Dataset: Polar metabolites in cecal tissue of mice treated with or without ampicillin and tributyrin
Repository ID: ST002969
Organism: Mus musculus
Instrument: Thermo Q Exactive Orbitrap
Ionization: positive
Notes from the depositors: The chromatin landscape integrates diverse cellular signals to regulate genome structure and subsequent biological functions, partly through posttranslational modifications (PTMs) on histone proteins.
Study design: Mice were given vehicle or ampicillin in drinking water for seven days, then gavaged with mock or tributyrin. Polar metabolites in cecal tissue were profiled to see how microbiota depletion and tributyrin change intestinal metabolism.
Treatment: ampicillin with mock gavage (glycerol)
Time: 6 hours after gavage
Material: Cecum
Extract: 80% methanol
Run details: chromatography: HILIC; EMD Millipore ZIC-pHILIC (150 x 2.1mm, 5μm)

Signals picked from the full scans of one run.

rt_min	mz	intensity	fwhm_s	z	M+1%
10.56	212.095	1.6e7	132	-	-
10.56	205.097	7.8e6	17	1	11
10.56	188.070	2.5e6	17	1	14
10.56	282.119	2.1e6	17	-	-
10.56	138.048	1.2e6	17	-	-
10.56	166.072	6.7e5	19	1	8
10.66	250.051	3.2e6	114	1	8
10.66	115.123	1.4e6	23	1	7
10.66	148.133	1.0e6	10	1	9
10.69	234.077	2.1e6	44	1	8
10.72	198.124	3.8e6	17	1	10
10.78	130.086	1.4e7	15	1	6
10.85	74.096	9.0e6	14	1	4
10.91	144.982	8.3e5	21	-	-
10.95	160.097	1.4e6	17	1	6
11.01	118.086	2.8e7	25	1	6
11.01	100.112	5.2e6	31	1	5
11.01	72.081	4.8e6	19	1	6
11.01	75.075	8.5e5	23	-	-
11.04	116.070	1.9e8	21	1	5
11.04	122.084	2.3e7	23	-	-
11.04	70.065	6.2e6	23	1	4
11.04	124.100	2.8e6	25	-	-
11.04	121.081	1.0e6	21	-	-
11.04	143.118	1.0e6	10	-	-
11.04	101.107	1.0e6	21	-	-
11.04	117.067	7.0e5	17	-	-
11.04	77.091	7.0e5	25	-	-
11.11	72.980	2.8e6	12	-	-
11.14	104.107	1.3e9	12	1	0
11.14	105.110	6.9e7	12	1	2
11.14	58.065	3.8e6	13	-	-
11.14	59.073	7.4e5	13	-	-
11.17	104.141	1.0e6	12	-	-
11.23	203.139	1.5e6	21	-	-
11.23	265.112	1.2e6	13	1	15
11.27	60.081	2.0e7	8	1	4
11.27	86.096	2.4e6	12	-	-
11.27	72.980	9.7e5	8	-	-
11.27	90.055	7.0e5	25	-	-
11.30	171.113	2.2e6	108	1	10
11.30	87.092	1.0e6	10	-	-
11.30	322.055	6.7e5	19	1	15
11.33	126.102	1.3e6	12	-	-
11.33	284.099	6.3e5	15	1	15
11.36	267.134	1.7e6	23	-	-
11.36	164.092	1.3e6	17	1	8
11.36	198.087	8.0e5	19	1	11
11.43	90.091	2.2e8	12	1	0
11.43	91.094	9.7e6	12	1	2
11.43	73.065	4.5e6	10	1	5
11.46	301.179	8.3e5	14	1	14
11.46	91.088	8.3e5	12	-	-
11.46	143.081	7.6e5	15	-	-
11.49	146.081	1.3e6	17	1	8
11.59	106.086	1.6e7	12	1	4
11.59	170.092	2.3e6	29	1	9
11.59	88.076	2.1e6	116	-	-
11.59	148.043	6.7e5	17	-	-
11.62	162.112	2.5e8	15	1	8
11.62	160.133	2.9e7	17	1	8
11.62	137.071	1.9e6	12	1	10
11.62	58.065	1.3e6	17	-	-
11.62	163.110	9.5e5	15	-	-
11.68	59.060	2.9e7	10	1	3
11.72	146.117	1.5e7	15	1	8
11.72	280.139	6.9e5	27	-	-
11.78	151.035	9.3e5	27	1	4
11.78	167.013	7.9e5	23	1	10
11.81	122.081	5.1e7	15	1	4
11.81	333.169	8.7e5	15	1	13
11.81	90.055	7.0e5	33	-	-
11.84	190.107	2.4e6	19	1	9
12.01	224.113	1.9e6	19	1	8
12.10	118.086	3.5e7	17	1	5
12.10	212.095	1.2e7	33	1	7
12.10	100.075	2.5e6	17	1	5
12.10	87.044	1.0e6	17	1	6
12.10	134.081	1.0e6	21	1	5
12.14	104.070	1.6e7	35	1	5
12.14	182.081	7.8e6	12	1	8
12.14	205.068	5.4e6	14	1	7
12.14	192.108	2.3e6	12	-	-
12.14	86.060	1.5e6	35	-	-
12.14	165.055	8.3e5	12	1	11
12.17	277.089	9.4e5	14	1	11
12.17	164.128	8.8e5	10	1	9
12.17	368.127	7.9e5	21	1	21
12.20	139.050	5.2e6	23	1	7
12.20	293.063	1.2e6	15	1	10
12.20	256.081	1.0e6	17	1	13
12.23	137.071	3.6e7	10	1	8
12.30	76.076	1.5e6	14	1	4
12.39	144.982	8.0e5	103	-	-
12.43	160.076	1.3e7	18	1	11
12.43	177.102	9.5e6	18	1	11
12.49	175.108	2.2e6	14	1	6
12.52	184.060	7.5e5	16	1	10
12.56	170.092	1.4e6	14	1	6
12.56	194.102	1.1e6	14	1	9
